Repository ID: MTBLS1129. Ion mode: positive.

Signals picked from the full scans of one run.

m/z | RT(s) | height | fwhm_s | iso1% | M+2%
197.915 | 638 | 9.4e3 | 3 | - | -
91.504 | 638 | 9.2e3 | 6 | - | -
108.961 | 638 | 5.9e3 | 6 | - | -
266.935 | 638 | 5.7e3 | 3 | - | -
209.936 | 638 | 5.0e3 | 2 | - | -
213.888 | 638 | 4.7e3 | 2 | - | -
327.199 | 638 | 4.5e3 | 3 | - | -
135.991 | 638 | 4.3e3 | 4 | - | -
145.931 | 638 | 3.4e3 | 3 | - | -
277.856 | 638 | 3.1e3 | 3 | - | -
90.507 | 638 | 2.2e4 | 6 | - | -
115.963 | 638 | 1.6e4 | 7 | - | -
138.994 | 638 | 9.4e3 | 2 | - | -
238.943 | 638 | 9.1e3 | 2 | - | -
156.984 | 638 | 8.2e3 | 5 | - | -
99.512 | 638 | 7.6e3 | 7 | - | -
254.912 | 638 | 6.7e3 | 3 | - | -
148.086 | 638 | 6.2e3 | 5 | - | -
259.895 | 638 | 6.1e3 | 6 | - | -
201.974 | 638 | 5.0e3 | 3 | - | -
189.112 | 638 | 4.6e3 | 4 | - | -
280.883 | 638 | 4.3e3 | 3 | - | -
100.509 | 638 | 3.8e3 | 3 | - | -
459.734 | 638 | 3.3e3 | 2 | - | -
306.889 | 638 | 3.2e3 | 5 | - | -
229.139 | 638 | 2.8e3 | 7 | - | -
247.167 | 639 | 1.9e4 | 4 | - | -
125.082 | 639 | 1.2e4 | 6 | - | -
278.891 | 639 | 1.1e4 | 4 | - | -
68.993 | 639 | 1.1e4 | 19 | - | -
163.097 | 639 | 8.5e3 | 7 | - | -
149.081 | 639 | 6.7e3 | 5 | - | -
117.958 | 639 | 6.4e3 | 7 | - | -
101.949 | 639 | 5.7e3 | 8 | - | -
245.914 | 639 | 4.7e3 | 7 | - | -
293.855 | 639 | 4.2e3 | 4 | - | -
145.934 | 639 | 2.9e3 | 6 | - | -
165.112 | 639 | 1.0e4 | 4 | - | -
223.990 | 639 | 5.7e3 | 8 | - | -
184.985 | 639 | 4.2e3 | 6 | - | -
111.983 | 639 | 1.8e4 | 16 | - | -
118.064 | 639 | 1.3e4 | 11 | - | -
186.955 | 639 | 8.8e3 | 7 | - | -
303.884 | 639 | 8.2e3 | 7 | - | -
237.862 | 639 | 6.6e3 | 3 | - | -
280.887 | 639 | 4.1e3 | 3 | - | -
217.955 | 639 | 3.1e3 | 4 | - | -
127.457 | 639 | 3.0e3 | 7 | - | -
234.999 | 639 | 3.0e3 | 1 | - | -
258.887 | 640 | 1.2e4 | 30 | - | -
98.512 | 640 | 6.9e3 | 21 | - | -
248.900 | 640 | 6.4e3 | 28 | - | -
127.967 | 640 | 6.2e3 | 3 | - | -
136.463 | 640 | 4.5e3 | 9 | - | -
216.950 | 640 | 3.2e3 | 9 | - | -
189.961 | 640 | 5.6e3 | 6 | - | -
73.532 | 640 | 4.7e3 | 10 | - | -
123.040 | 641 | 1.6e4 | 15 | - | -
149.956 | 641 | 7.0e3 | 7 | - | -
256.951 | 641 | 4.2e3 | 1 | - | -
392.814 | 641 | 1.2e4 | 7 | - | -
257.975 | 641 | 4.1e3 | 11 | - | -
325.870 | 641 | 3.9e3 | 11 | - | -
372.867 | 641 | 3.6e3 | 9 | - | -
275.888 | 641 | 1.6e4 | 9 | - | -
61.008 | 641 | 9.3e3 | 8 | - | -
56.966 | 641 | 4.4e3 | 14 | - | -
167.012 | 642 | 2.1e4 | 16 | - | -
331.844 | 642 | 7.7e3 | 6 | 28 | -
167.549 | 642 | 4.3e3 | 16 | - | -
262.919 | 642 | 3.6e3 | 6 | - | -
156.040 | 642 | 7.3e3 | 12 | - | -
237.907 | 642 | 7.0e3 | 8 | - | -
89.940 | 642 | 5.1e3 | 14 | - | -
315.879 | 642 | 2.9e3 | 11 | - | -
82.014 | 642 | 8.2e3 | 16 | - | -
272.933 | 642 | 7.4e3 | 8 | - | -
244.946 | 642 | 5.3e3 | 11 | - | -
297.875 | 642 | 9.7e3 | 12 | - | -
176.971 | 642 | 7.8e3 | 18 | - | -
278.027 | 642 | 3.2e3 | 12 | - | -
211.954 | 642 | 3.0e3 | 16 | - | -
236.939 | 643 | 1.0e4 | 40 | - | -
168.025 | 643 | 4.1e3 | 3 | - | -
233.965 | 643 | 3.0e3 | 9 | - | -
160.986 | 643 | 5.4e3 | 6 | - | -
154.004 | 643 | 4.1e3 | 14 | - | -
168.022 | 643 | 4.0e3 | 15 | - | -
226.955 | 643 | 3.9e3 | 5 | - | -
148.976 | 643 | 6.2e3 | 16 | - | -
209.943 | 643 | 4.1e3 | 11 | - | -
298.040 | 643 | 4.1e3 | 12 | - | -
203.917 | 644 | 3.2e3 | 13 | - | -
338.901 | 644 | 3.3e3 | 17 | - | -
243.919 | 644 | 2.8e3 | 3 | - | -
171.992 | 644 | 1.6e4 | 22 | - | -
185.114 | 644 | 5.5e3 | 39 | - | -
298.044 | 645 | 4.4e3 | 4 | - | -
279.092 | 646 | 7.6e3 | 37 | 22 | -
234.943 | 646 | 3.0e3 | 3 | - | -
302.926 | 647 | 8.3e3 | 15 | - | -
231.904 | 647 | 3.7e3 | 3 | - | -
322.870 | 647 | 3.6e3 | 15 | - | -
226.952 | 647 | 3.3e3 | 8 | - | -
279.910 | 647 | 3.3e3 | 5 | - | -
219.899 | 648 | 1.4e4 | 4 | - | -
261.898 | 648 | 5.6e3 | 5 | - | -
226.955 | 648 | 3.6e3 | 4 | - | -
210.939 | 648 | 3.5e3 | 6 | - | -
266.882 | 648 | 3.2e3 | 6 | - | -
210.934 | 648 | 3.6e3 | 11 | - | -
279.913 | 648 | 3.2e3 | 2 | - | -
158.482 | 648 | 3.0e3 | 15 | - | -
102.012 | 649 | 3.9e3 | 28 | - | -
363.895 | 649 | 3.3e3 | 14 | - | -
231.907 | 650 | 3.2e3 | 2 | - | -
218.974 | 650 | 1.3e4 | 21 | - | -
166.468 | 650 | 4.0e3 | 5 | - | -
241.881 | 650 | 3.1e3 | 6 | - | -
175.534 | 650 | 3.0e3 | 6 | - | -
334.875 | 651 | 4.6e3 | 4 | - | -
234.946 | 651 | 6.1e3 | 2 | - | -
199.976 | 651 | 4.3e3 | 23 | - | -
193.931 | 651 | 3.1e3 | 3 | - | -
261.898 | 652 | 5.3e3 | 22 | - | -
298.044 | 652 | 4.9e3 | 6 | - | -
166.472 | 652 | 4.1e3 | 3 | - | -
202.997 | 653 | 3.5e3 | 24 | - | -
298.038 | 653 | 4.2e3 | 4 | - | -
152.996 | 653 | 3.5e3 | 32 | - | -
266.878 | 653 | 3.3e3 | 5 | - | -
155.990 | 653 | 4.7e3 | 8 | - | -
336.909 | 653 | 4.4e3 | 29 | - | -
166.469 | 653 | 4.1e3 | 21 | - | -
175.536 | 653 | 3.2e3 | 16 | - | -
111.969 | 654 | 1.3e4 | 29 | - | -
318.898 | 654 | 9.0e3 | 24 | - | -
167.552 | 654 | 2.9e3 | 3 | - | -
234.946 | 654 | 6.9e3 | 4 | - | -
276.895 | 655 | 9.6e3 | 28 | - | -
252.971 | 655 | 3.7e3 | 9 | - | -
145.956 | 655 | 5.9e3 | 30 | - | -
210.938 | 655 | 3.0e3 | 2 | - | -
246.861 | 656 | 3.5e3 | 10 | - | -
277.870 | 656 | 4.6e3 | 8 | - | -
157.464 | 656 | 3.2e3 | 23 | - | -
259.892 | 657 | 8.5e3 | 10 | - | -
334.871 | 657 | 6.1e3 | 10 | - | -
218.977 | 657 | 1.0e4 | 3 | - | -
195.959 | 657 | 5.4e3 | 17 | - | -
323.878 | 657 | 4.7e3 | 32 | - | -
210.933 | 657 | 3.1e3 | 1 | - | -
167.547 | 657 | 2.9e3 | 5 | - | -
114.074 | 657 | 1.3e4 | 22 | - | -
114.965 | 657 | 1.2e4 | 39 | - | -
334.869 | 657 | 6.5e3 | 11 | - | -
236.942 | 658 | 7.7e3 | 3 | - | -
219.896 | 658 | 7.2e3 | 10 | - | -
129.953 | 658 | 6.2e3 | 43 | - | -
277.867 | 658 | 4.6e3 | 6 | - | -
155.988 | 658 | 4.8e3 | 3 | - | -
72.937 | 659 | 3.9e3 | 47 | - | -
216.086 | 659 | 2.9e3 | 7 | - | -
234.946 | 659 | 7.2e3 | 10 | - | -
252.968 | 660 | 3.1e3 | 2 | - | -
77.038 | 660 | 1.2e4 | 1 | - | -
350.836 | 660 | 8.5e3 | 2 | - | -
131.084 | 660 | 6.7e3 | 1 | - | -
100.110 | 660 | 6.1e3 | 2 | - | -
368.848 | 660 | 5.7e3 | 2 | - | -
187.929 | 660 | 4.4e3 | 2 | - | -
317.053 | 660 | 3.1e3 | 4 | - | -
287.888 | 660 | 1.9e4 | 25 | - | -
142.966 | 660 | 1.2e4 | 10 | - | -
200.995 | 660 | 1.1e4 | 32 | - | -
272.929 | 660 | 3.7e3 | 6 | - | -
266.882 | 660 | 3.0e3 | 4 | - | -
260.922 | 661 | 5.5e3 | 4 | - | -
295.881 | 662 | 3.9e3 | 33 | - | -
167.548 | 662 | 2.9e3 | 30 | - | -
234.943 | 663 | 5.8e3 | 5 | - | -
195.959 | 663 | 5.0e3 | 14 | - | -
176.968 | 664 | 4.1e3 | 5 | - | -
232.927 | 664 | 3.8e3 | 9 | - | -
355.039 | 664 | 4.0e3 | 10 | - | -
219.899 | 665 | 5.9e3 | 6 | - | -
297.868 | 665 | 3.4e3 | 29 | - | -
261.895 | 665 | 4.5e3 | 2 | - | -
272.933 | 665 | 3.4e3 | 3 | - | -
142.974 | 666 | 1.2e4 | 5 | - | -
305.899 | 666 | 4.9e3 | 31 | - | -
246.864 | 667 | 2.8e3 | 7 | - | -
97.968 | 668 | 1.9e4 | 12 | - | -
237.074 | 668 | 2.9e3 | 9 | - | -
347.817 | 668 | 2.9e3 | 10 | - | -
259.892 | 669 | 6.0e3 | 3 | - | -
234.949 | 669 | 4.5e3 | 3 | - | -
260.925 | 669 | 4.8e3 | 17 | - | -
279.910 | 669 | 3.6e3 | 20 | - | -
248.900 | 670 | 4.6e3 | 16 | - | -
